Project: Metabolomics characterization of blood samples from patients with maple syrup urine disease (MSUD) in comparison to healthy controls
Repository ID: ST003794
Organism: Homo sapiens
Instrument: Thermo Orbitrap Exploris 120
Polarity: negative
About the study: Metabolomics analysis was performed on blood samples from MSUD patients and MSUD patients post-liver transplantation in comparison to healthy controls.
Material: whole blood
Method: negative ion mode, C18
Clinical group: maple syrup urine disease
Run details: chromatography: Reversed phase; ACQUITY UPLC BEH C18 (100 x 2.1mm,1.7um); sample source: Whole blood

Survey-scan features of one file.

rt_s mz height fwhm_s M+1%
124 343.2279 5.9e4 5 -
124 339.2347 5.6e4 4 -
124 98.9392 5.0e5 2 -
124 317.2124 1.0e5 4 -
124 121.0314 7.0e4 25 -
124 211.9292 5.3e4 4 -
124 120.0316 4.5e5 5 -
124 463.1661 2.2e5 2 26
124 218.8759 1.1e5 14 -
124 858.5220 1.0e5 16 -
124 747.5660 8.6e4 8 34
124 327.1637 8.5e4 5 -
124 289.9455 5.3e4 21 -
124 210.9314 4.6e4 7 -
125 190.8593 5.4e5 6 -
125 397.0783 2.8e5 3 25
125 401.3021 2.1e5 3 -
125 487.1575 1.0e5 3 -
125 449.1505 1.0e5 2 -
125 608.2067 8.2e4 3 -
125 563.2182 7.3e4 1 -
125 220.8730 7.1e4 7 -
125 473.1151 6.6e4 6 -
125 583.1865 6.0e4 2 -
125 655.1175 5.9e4 2 -
125 451.3069 5.7e4 2 -
125 221.0260 5.0e4 4 -
125 193.9398 4.5e4 11 -
125 241.2174 4.2e4 5 -
125 192.8563 3.6e5 9 -
125 309.1531 1.9e5 5 -
125 365.0732 1.3e5 2 -
125 350.1254 1.1e5 2 -
125 144.8664 9.8e4 11 -
125 102.9379 7.6e4 20 -
125 645.1574 7.4e4 2 -
125 197.1547 7.0e4 6 -
125 327.2542 5.9e4 7 -
125 164.0420 5.5e4 14 -
125 871.6911 4.3e4 2 -
125 216.8804 3.9e5 15 -
125 293.2123 2.8e5 5 -
125 857.5186 2.0e5 19 -
125 295.1586 1.3e5 2 -
125 677.1622 1.1e5 3 43
125 339.2541 8.8e4 6 -
125 165.8374 8.2e4 9 -
125 451.0865 6.6e4 4 -
125 455.1528 5.7e4 2 -
125 761.5816 2.2e5 12 50
125 185.1547 1.1e5 4 -
125 163.8403 9.5e4 8 -
125 119.0237 5.7e4 20 -
125 449.2545 5.6e4 3 -
125 239.1653 5.4e4 6 -
125 68.9957 4.4e4 9 -
125 355.1116 4.3e4 2 -
126 319.2280 6.3e5 5 27
126 382.1306 1.8e5 3 -
126 151.0227 1.6e5 30 -
126 165.0383 9.4e4 31 -
126 365.1404 7.9e4 3 -
126 123.0187 5.5e4 9 -
126 310.1566 4.4e4 2 -
126 341.2505 1.4e5 5 -
126 285.2436 1.3e5 5 -
126 218.8773 8.8e4 6 -
126 142.9442 4.0e4 3 -
126 116.9285 6.7e5 1 -
126 98.9392 4.5e5 2 -
126 233.1547 2.4e5 3 -
126 611.0370 8.3e4 3 -
126 146.8634 7.8e4 13 -
126 237.9503 6.4e4 23 -
126 294.2156 6.1e4 6 -
127 243.1966 3.1e5 3 -
127 883.5342 1.1e5 18 -
127 115.0401 5.0e4 5 -
127 89.0244 5.6e5 3 -
127 250.1449 1.5e5 2 -
127 345.2436 7.2e4 5 -
127 440.1746 6.6e4 3 -
127 474.1128 5.0e4 5 -
127 158.0122 4.6e4 6 -
127 348.2755 4.5e4 3 -
127 176.0591 4.5e4 7 -
127 149.0343 4.2e4 6 -
127 341.1792 7.8e5 4 17
127 283.2280 1.5e5 9 -
127 339.1849 1.2e5 1 -
127 189.8614 8.0e4 9 -
127 223.1704 5.9e4 4 -
127 439.2856 4.3e4 4 -
127 860.5425 4.1e4 3 -
127 371.2189 4.0e4 2 -
128 411.0940 5.5e5 3 24
128 691.1779 2.1e5 3 39
128 699.4970 1.0e5 11 -
128 409.1457 9.0e4 5 -
128 77.7924 8.0e4 2 -
